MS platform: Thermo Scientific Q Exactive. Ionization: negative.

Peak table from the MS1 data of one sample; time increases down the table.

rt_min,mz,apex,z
3.90,125.004,1.8e5,-
3.90,124.991,1.3e5,-
3.90,106.981,1.3e5,-
3.90,111.947,5.9e4,-
3.90,126.048,2.8e4,-
3.91,120.018,4.5e4,-
3.91,457.993,3.0e4,-
3.92,137.987,5.3e4,-
3.92,396.018,3.8e4,-
3.93,138.020,3.0e5,-
3.93,179.989,3.5e4,-
3.94,164.035,2.4e5,-
3.94,187.072,8.1e4,-
3.94,543.015,6.4e4,-
3.94,208.025,5.0e4,-
3.96,180.088,4.0e4,-
3.96,180.144,3.3e4,-
3.97,119.050,5.9e4,-
3.98,83.050,3.2e4,-
3.99,118.005,4.2e4,-
4.00,163.040,8.3e4,-
4.00,116.112,4.5e4,-
4.00,238.011,3.1e4,-
4.01,176.093,2.4e5,-
4.01,204.942,3.5e4,-
4.03,115.007,3.1e4,-
4.04,141.070,2.1e5,-
4.05,262.070,7.6e4,-
4.05,327.063,4.9e4,-
4.05,96.009,3.0e4,-
4.07,124.052,2.9e5,-
4.07,141.071,2.4e5,-
4.07,123.963,2.1e5,-
4.08,211.000,1.4e5,-
4.08,353.007,3.5e4,-
4.09,114.936,2.1e5,-
4.10,201.983,3.0e4,-
4.11,124.052,2.5e5,-
4.11,167.016,6.2e4,-
4.13,121.032,7.7e4,-
4.15,148.906,1.1e5,-
4.15,83.001,4.6e4,-
4.15,164.000,4.1e4,-
4.15,118.969,3.3e4,-
4.18,168.013,1.5e5,-
4.19,120.988,3.2e4,-
4.20,376.968,3.7e4,-
4.21,193.025,3.0e4,-
4.22,159.939,1.3e5,-
4.24,225.052,3.0e4,-
4.25,253.079,3.2e4,-
4.28,148.906,1.4e5,-
4.28,210.016,8.2e4,-
4.28,224.031,3.3e4,-
4.30,151.023,4.6e4,-
4.30,118.969,2.8e4,-
4.32,116.032,2.1e5,-
4.34,253.031,7.6e4,-
4.34,349.187,4.0e4,-
4.35,163.015,3.5e4,-
4.35,163.988,3.1e4,-
4.36,166.014,2.3e5,-
4.36,222.016,2.2e5,-
4.36,103.025,1.1e5,-
4.36,222.096,9.4e4,-
4.36,221.100,4.8e4,-
4.36,127.015,4.3e4,-
4.36,215.838,3.9e4,-
4.37,164.042,2.3e5,-
4.37,148.906,2.1e5,-
4.37,226.012,4.2e4,-
4.37,185.045,3.1e4,-
4.37,287.150,2.8e4,-
4.38,275.150,5.4e4,-
4.38,426.198,3.6e4,-
4.38,213.113,3.2e4,-
4.38,154.051,3.0e4,-
4.38,408.188,2.9e4,-
4.39,122.025,8.5e4,-
4.39,191.020,6.8e4,-
4.39,331.176,5.3e4,-
4.39,168.030,3.8e4,-
4.39,83.050,3.7e4,-
4.39,161.884,3.5e4,-
4.39,269.139,3.0e4,-
4.39,141.030,3.0e4,-
4.39,87.003,2.8e4,-
4.40,259.119,2.2e5,-
4.40,180.030,9.5e4,-
4.40,317.161,9.5e4,-
4.40,105.955,9.1e4,-
4.40,111.045,7.6e4,-
4.40,347.171,6.0e4,-
4.40,139.015,6.0e4,-
4.40,198.954,5.9e4,-
4.40,183.992,3.9e4,-
4.40,419.229,3.5e4,-
4.40,108.022,3.2e4,-
4.40,345.156,3.2e4,-
4.40,165.067,3.1e4,-
